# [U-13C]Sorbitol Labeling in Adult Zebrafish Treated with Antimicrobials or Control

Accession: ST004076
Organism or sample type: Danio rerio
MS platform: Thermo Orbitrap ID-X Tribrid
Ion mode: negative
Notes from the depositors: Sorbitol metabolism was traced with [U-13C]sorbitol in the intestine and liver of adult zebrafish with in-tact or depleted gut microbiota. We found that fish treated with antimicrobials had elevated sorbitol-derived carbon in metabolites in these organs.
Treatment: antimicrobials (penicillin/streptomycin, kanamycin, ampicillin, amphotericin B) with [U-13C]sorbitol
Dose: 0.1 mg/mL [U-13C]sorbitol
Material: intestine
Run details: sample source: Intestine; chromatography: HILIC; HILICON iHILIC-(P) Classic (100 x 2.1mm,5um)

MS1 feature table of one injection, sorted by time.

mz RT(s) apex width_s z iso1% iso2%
531.256 124 6.6e4 4 - - -
531.351 124 5.9e4 6 1 34 -
114.934 124 2.2e4 8 - - -
368.130 124 1.9e4 5 - - -
79.957 124 1.9e4 11 - - -
238.075 124 1.7e4 16 - - -
384.185 124 1.5e4 15 - - -
185.009 124 1.0e4 4 - - -
413.164 124 3.1e4 4 - - -
270.101 124 2.5e4 21 - - -
404.175 124 2.4e4 5 - - -
252.054 124 2.2e4 4 - - -
736.492 124 1.7e4 7 - - -
543.299 124 1.3e4 7 - - -
434.222 124 1.3e4 4 - - -
516.280 125 1.0e5 14 - - -
349.106 125 9.1e4 20 - - -
762.508 125 5.3e4 12 1 55 27
339.200 125 4.0e4 4 - - -
454.227 125 3.1e4 15 - - -
433.236 125 2.1e4 10 - - -
202.079 125 1.9e4 8 - - -
361.152 125 1.6e4 7 - - -
163.040 125 1.5e4 9 - - -
531.527 125 1.4e4 2 - - -
280.086 125 2.1e4 19 - - -
500.296 126 7.9e4 15 - - -
532.347 126 2.2e4 10 - - -
531.818 126 1.8e4 12 - - -
531.745 126 1.1e4 2 - - -
173.118 126 8.7e3 4 - - -
325.184 126 7.4e4 18 - - -
346.169 126 4.9e4 11 - - -
294.179 126 2.6e4 15 - - -
256.236 126 2.5e4 6 - - -
531.180 126 1.8e4 5 - - -
340.099 126 1.5e4 8 - - -
483.115 126 1.2e4 4 - - -
103.040 126 2.9e4 11 - - -
121.031 126 2.0e4 3 - - -
116.072 126 1.7e4 11 - - -
305.107 126 1.3e4 8 - - -
248.973 127 4.8e4 19 - - -
100.933 127 2.2e4 3 - - -
324.022 127 1.6e4 6 - - -
283.109 127 1.2e4 4 - - -
227.092 127 9.9e3 8 - - -
143.035 127 4.9e4 20 - - -
131.035 127 2.4e4 5 - - -
167.071 127 1.5e4 5 - - -
171.066 127 1.3e4 11 - - -
385.133 127 1.2e4 4 - - -
199.170 127 1.1e4 9 - - -
460.238 127 1.0e4 3 - - -
527.305 128 4.2e4 9 - - -
201.150 128 1.9e4 6 - - -
267.586 128 1.7e4 10 - - -
87.009 128 1.6e4 13 - - -
182.046 128 2.7e4 5 - - -
412.180 128 2.6e4 15 - - -
578.379 128 2.2e4 4 - - -
438.196 128 1.9e4 13 - - -
83.025 128 1.7e4 9 - - -
155.071 128 1.5e4 5 - - -
80.965 128 1.3e4 5 - - -
96.960 128 1.2e4 5 - - -
391.199 128 1.1e4 3 - - -
297.153 128 4.0e4 15 - - -
304.122 128 1.3e4 13 - - -
169.087 128 1.3e4 8 - - -
531.397 128 1.1e4 2 - - -
532.312 129 1.1e5 3 - - -
193.052 129 2.0e4 3 - - -
305.115 129 1.3e4 5 - - -
531.431 129 1.3e4 4 - - -
95.951 129 1.2e4 16 - - -
156.005 129 1.2e4 5 - - -
133.326 129 8.7e3 4 - - -
531.249 129 4.2e4 8 - - -
577.374 129 3.6e4 11 - - -
389.291 129 2.4e4 27 - - -
199.097 129 1.7e4 6 - - -
286.039 129 1.2e4 8 - - -
420.243 129 1.2e4 6 - - -
228.132 129 7.3e3 3 - - -
119.037 130 4.4e4 7 - - -
205.035 130 2.9e4 7 - - -
117.929 130 2.9e4 11 - - -
265.148 130 2.2e4 6 - - -
156.001 130 2.2e4 9 - - -
96.960 130 1.2e4 5 - - -
229.037 130 9.2e3 6 - - -
112.999 130 8.8e3 5 - - -
159.102 130 8.6e3 2 - - -
292.122 131 3.8e4 15 - - -
243.009 131 2.5e4 12 - - -
336.185 131 2.0e4 10 - - -
183.102 131 1.6e4 8 - - -
480.281 131 1.1e4 6 - - -
118.927 131 1.1e4 6 - - -
531.236 131 2.5e4 7 - - -
415.179 131 2.2e4 3 - - -
280.124 131 1.3e4 3 - - -
163.040 131 1.3e4 6 - - -
365.183 131 1.0e4 2 - - -
170.997 131 9.2e3 2 - - -
172.991 131 7.6e4 9 - - -
502.249 131 2.4e4 7 - - -
180.033 131 1.8e4 7 - - -
441.214 131 1.6e4 5 - - -
536.304 131 1.5e4 7 - - -
380.175 131 1.4e4 5 - - -
306.101 131 1.1e4 3 - - -
139.007 131 1.0e4 5 - - -
175.025 132 1.5e4 4 - - -
483.116 132 1.2e4 2 - - -
247.045 132 1.2e4 2 - - -
252.573 132 1.1e4 6 - - -
267.591 132 9.5e3 9 - - -
201.113 132 8.4e3 4 - - -
283.264 132 7.5e4 21 - - -
422.258 132 1.9e4 4 - - -
171.139 132 9.8e3 5 - - -
123.980 132 7.8e3 3 - - -
182.988 133 1.4e5 19 - - -
120.038 133 3.6e4 5 - - -
130.087 133 2.0e4 4 - - -
145.050 133 1.8e4 11 - - -
334.169 133 1.1e4 7 - - -
304.122 133 7.6e3 5 - - -
480.264 133 1.6e4 5 - - -
111.020 133 1.6e4 9 - - -
555.273 133 1.6e4 7 - - -
101.024 133 1.1e4 6 - - -
121.040 133 1.0e4 5 - - -
404.212 133 2.6e4 4 - - -
307.122 133 2.0e4 7 - - -
142.020 133 1.8e4 12 - - -
129.092 133 1.2e4 7 - - -
157.087 134 4.5e4 8 - - -
531.364 134 3.0e4 3 - - -
146.024 134 1.4e4 3 - - -
239.140 134 9.4e3 3 - - -
470.220 134 9.4e3 8 - - -
99.020 134 8.4e3 2 - - -
365.117 134 2.5e4 5 - - -
417.322 134 2.2e4 15 - - -
117.056 134 1.8e4 11 - - -
179.046 134 1.7e4 4 - - -
117.019 134 1.3e4 11 - - -
348.129 134 1.3e4 2 - - -
99.009 134 1.0e4 4 - - -
443.230 134 1.0e4 2 - - -
211.098 134 1.0e4 3 - - -
621.401 135 7.9e4 5 - - -
378.196 135 3.2e4 2 - - -
761.580 135 2.4e4 2 - - -
193.108 135 2.1e4 6 - - -
312.172 135 2.0e4 9 - - -
121.031 135 1.7e4 7 - - -
393.215 135 1.8e4 2 - - -
362.164 135 1.7e5 2 - - -
478.294 135 1.3e5 2 - - -
238.075 138 1.1e5 2 - - -
202.079 138 1.9e4 10 - - -
296.096 139 9.1e4 4 - - -
477.281 139 8.3e4 2 - - -
462.299 139 8.1e4 3 - - -
260.082 139 5.7e4 2 - - -
534.184 139 9.6e4 2 - - -
398.190 139 5.0e4 3 - - -
438.299 139 2.8e4 2 - - -
205.035 139 6.5e4 4 - - -
454.285 139 5.0e4 3 - - -
143.071 139 4.6e4 5 - - -
283.109 139 4.4e4 2 - - -
131.071 139 3.0e4 2 - - -
301.104 139 2.8e4 2 - - -
400.180 139 2.4e4 4 - - -
460.284 139 2.1e4 2 - - -
402.195 139 1.7e4 2 - - -
177.040 140 4.6e4 3 - - -
522.284 140 2.5e4 4 - - -
166.051 140 2.3e4 2 - - -
536.305 140 1.7e4 4 - - -
250.075 140 1.6e4 3 - - -
344.154 140 1.3e4 4 - - -
385.187 140 1.0e4 3 - - -
261.007 141 9.4e4 5 - - -
350.109 141 4.9e4 3 - - -
327.233 141 3.7e4 11 - - -
880.409 141 2.0e4 2 - - -
328.236 141 1.4e4 4 - - -
273.170 141 1.3e4 2 - - -
149.024 141 1.3e4 4 - - -
135.045 141 1.3e4 3 - - -
497.272 141 3.9e4 5 - - -
207.974 141 2.1e4 3 - - -
180.033 141 2.0e4 3 - - -
281.248 141 1.6e4 13 - - -
165.055 141 1.2e4 6 - - -
241.083 141 1.1e4 4 - - -
111.009 141 6.6e3 5 - - -
271.155 141 1.4e4 4 - - -
474.263 141 1.2e4 4 - - -
114.936 141 9.7e3 6 - - -
296.082 141 9.6e3 4 - - -
155.002 142 6.3e4 4 - - -
396.087 142 4.8e4 8 - - -
368.280 142 1.7e4 6 - - -
173.082 142 1.7e4 3 - - -
241.012 142 1.1e4 4 - - -
99.020 142 9.2e3 8 - - -
124.051 142 9.1e3 5 - - -
329.249 142 8.4e3 4 - - -
318.138 142 7.8e3 4 - - -
496.268 142 1.3e5 5 - - -
283.264 142 3.5e4 18 - - -
412.216 142 2.0e4 5 - - -
270.124 142 2.0e4 4 - - -
521.275 142 1.8e4 7 - - -
571.290 142 1.6e4 2 - - -
322.133 142 8.0e3 4 - - -
613.303 143 2.3e4 7 - - -
411.098 143 1.5e4 5 - - -
263.140 143 1.4e4 5 - - -
116.928 143 1.2e4 7 - - -
339.065 143 1.2e4 5 - - -
171.139 143 7.0e3 13 - - -
250.093 143 6.4e3 5 - - -
199.170 143 5.5e3 2 - - -
497.294 143 5.2e3 3 - - -
162.982 143 3.9e4 145 - - -
185.082 143 3.8e4 6 - - -
115.040 143 3.1e4 6 - - -
145.014 143 2.6e4 7 - - -
159.102 143 2.2e4 6 - - -
272.060 143 1.6e4 4 - - -
464.248 143 1.2e4 11 - - -
556.352 143 1.1e4 3 - - -
75.009 143 1.0e4 3 - - -
424.180 143 1.0e4 4 - - -
359.092 143 7.0e3 3 - - -
180.033 143 3.7e4 5 - - -
143.035 143 1.3e4 4 - - -
192.981 143 1.0e4 4 - - -
169.087 143 7.9e3 5 - - -
389.183 143 6.3e3 4 - - -
101.061 144 1.1e4 7 - - -
206.082 144 1.1e4 4 - - -
376.179 144 9.4e3 3 - - -
147.946 144 8.5e3 4 - - -
330.203 144 2.7e4 11 - - -
248.973 144 1.4e4 18 - - -
243.009 144 1.2e4 16 - - -
498.249 144 7.3e3 7 - - -
260.082 144 5.8e3 2 - - -
135.971 144 4.7e3 8 - - -
335.038 145 2.1e4 4 - - -
297.171 145 1.4e4 8 - - -
116.072 145 1.3e4 5 - - -
364.188 145 1.1e4 10 - - -
382.190 145 1.1e4 5 - - -
151.043 145 9.9e3 9 - - -
463.234 145 9.5e3 5 - - -
182.046 145 8.8e3 5 - - -
242.176 145 6.5e3 11 - - -
128.822 145 6.1e3 6 - - -
348.192 145 4.9e3 7 - - -
530.915 145 4.8e3 4 - - -
173.424 145 2.5e4 6 - - -
161.045 145 8.1e3 4 - - -
434.222 145 8.0e3 5 - - -
109.041 145 6.4e3 6 - - -
410.200 145 6.0e3 5 - - -
241.217 145 4.6e3 10 - - -
128.035 146 1.2e4 3 - - -
210.040 146 8.8e3 4 - - -
369.229 146 5.6e3 5 - - -
319.121 146 4.4e3 3 - - -
229.155 146 3.5e4 7 1 15 -
128.573 146 1.7e4 7 - - -
130.673 146 8.7e3 6 - - -
227.128 146 7.3e3 8 - - -
294.179 146 6.6e3 4 - - -
201.077 146 4.2e3 8 - - -
145.050 146 2.4e4 7 - - -
356.171 146 1.2e4 11 - - -
225.069 146 9.5e3 4 - - -
220.028 146 9.5e3 6 - - -
531.249 146 8.8e3 3 - - -
68.996 146 7.8e3 4 - - -
82.041 146 5.3e3 9 - - -
315.181 146 4.8e3 6 - - -
128.571 147 1.2e4 8 - - -
88.040 147 9.2e3 6 - - -
388.216 147 8.9e3 6 - - -
313.119 147 7.2e3 7 - - -
325.129 147 6.3e3 6 - - -
87.045 147 5.9e3 9 - - -
172.098 147 2.1e4 6 - - -
286.177 147 9.3e3 7 - - -
117.019 147 6.2e3 7 - - -
128.010 147 6.1e3 4 - - -
245.049 148 1.1e4 5 - - -
516.258 148 9.4e3 7 - - -
199.170 148 6.4e3 11 - - -
597.291 148 5.4e3 3 - - -
253.217 148 5.0e3 4 - - -
479.278 148 4.5e3 6 - - -
519.260 148 2.0e4 9 - - -
247.028 148 1.4e4 6 - - -
146.025 148 1.2e4 13 - - -
311.168 148 9.6e3 8 - - -
193.087 148 9.0e3 6 - - -
564.158 148 5.7e3 4 - - -
308.100 148 5.0e3 4 - - -
158.939 148 4.8e3 3 - - -
293.176 149 2.4e4 18 - - -
301.202 149 2.2e4 8 - - -
217.017 149 2.1e4 5 - - -
314.208 149 1.5e4 11 - - -
179.035 149 1.1e4 6 - - -
284.267 149 9.6e3 8 - - -
475.291 149 9.5e3 9 - - -
161.082 149 8.7e3 9 - - -
282.077 149 5.9e3 5 - - -
179.046 149 4.9e3 13 - - -
85.029 149 1.3e5 6 1 2 -
251.016 149 1.5e4 7 - - -
171.066 149 1.4e4 10 - - -
386.200 149 1.2e4 7 - - -
159.066 149 9.0e3 9 - - -
331.207 149 4.2e3 6 - - -
596.287 149 1.3e4 8 - - -
417.322 149 1.2e4 17 1 30 -
495.260 149 1.1e4 9 - - -
322.123 149 6.5e3 10 - - -
408.185 149 5.4e3 5 - - -
364.197 149 4.9e3 5 - - -
147.030 149 4.8e3 8 - - -
390.295 149 4.0e3 3 - - -
407.102 150 2.6e4 6 1 17 -
398.164 150 1.8e4 7 - - -
281.575 150 1.4e4 6 - - -
431.230 150 7.3e3 7 - - -
520.264 150 5.3e3 8 - - -
270.101 150 1.4e4 16 - - -
235.101 150 5.8e3 7 - - -
407.280 151 8.2e4 8 1 25 -
300.054 151 2.3e4 6 - - -
570.347 151 1.6e4 6 1 33 -
316.166 151 9.9e3 8 - - -
396.348 151 5.1e3 7 - - -
174.956 151 4.4e3 5 - - -
467.301 151 6.5e4 8 1 29 7
248.096 151 3.9e4 8 - - -
267.104 151 1.9e4 5 2 30 -
256.236 151 1.2e4 18 - - -
535.215 151 7.8e3 5 - - -
227.103 151 5.3e3 7 - - -
325.184 151 5.0e3 11 - - -
154.087 151 4.3e3 10 - - -
399.167 151 4.0e3 7 - - -
253.071 152 6.7e3 6 - - -
272.096 152 6.1e3 4 - - -
254.014 152 5.2e3 5 - - -
391.199 152 4.3e3 8 - - -
503.268 152 4.2e3 5 - - -
127.040 152 1.4e4 7 - - -
125.900 152 7.5e3 10 - - -
173.424 152 7.3e3 3 - - -
567.317 152 4.1e3 7 - - -
470.276 152 4.1e3 6 - - -
556.367 153 3.9e4 6 1 43 -
131.071 153 3.8e4 7 - - -
123.902 153 2.3e4 10 - - -
361.133 153 1.0e4 10 - - -
112.052 153 1.0e4 7 - - -
357.214 153 8.9e3 8 - - -
311.091 153 7.5e3 8 - - -
249.099 153 4.4e3 6 - - -
473.275 153 1.8e4 8 1 27 -
327.127 153 1.4e4 8 1 20 -
299.070 153 8.9e3 6 - - -
124.040 153 6.6e3 12 - - -
390.323 154 3.4e4 15 1 24 4
225.051 154 2.9e4 6 1 11 -
157.050 154 9.1e3 13 - - -
386.164 154 7.6e3 13 - - -
96.969 154 5.6e3 6 - - -
132.868 154 5.5e3 9 - - -
253.073 154 5.3e3 5 - - -
300.192 154 7.4e3 11 - - -
162.023 154 4.7e3 12 - - -
221.066 154 4.2e3 6 - - -
129.056 155 1.2e5 17 1 3 -
233.012 155 1.1e4 6 - - -
506.152 155 5.9e3 9 - - -
243.011 156 4.7e3 5 - - -
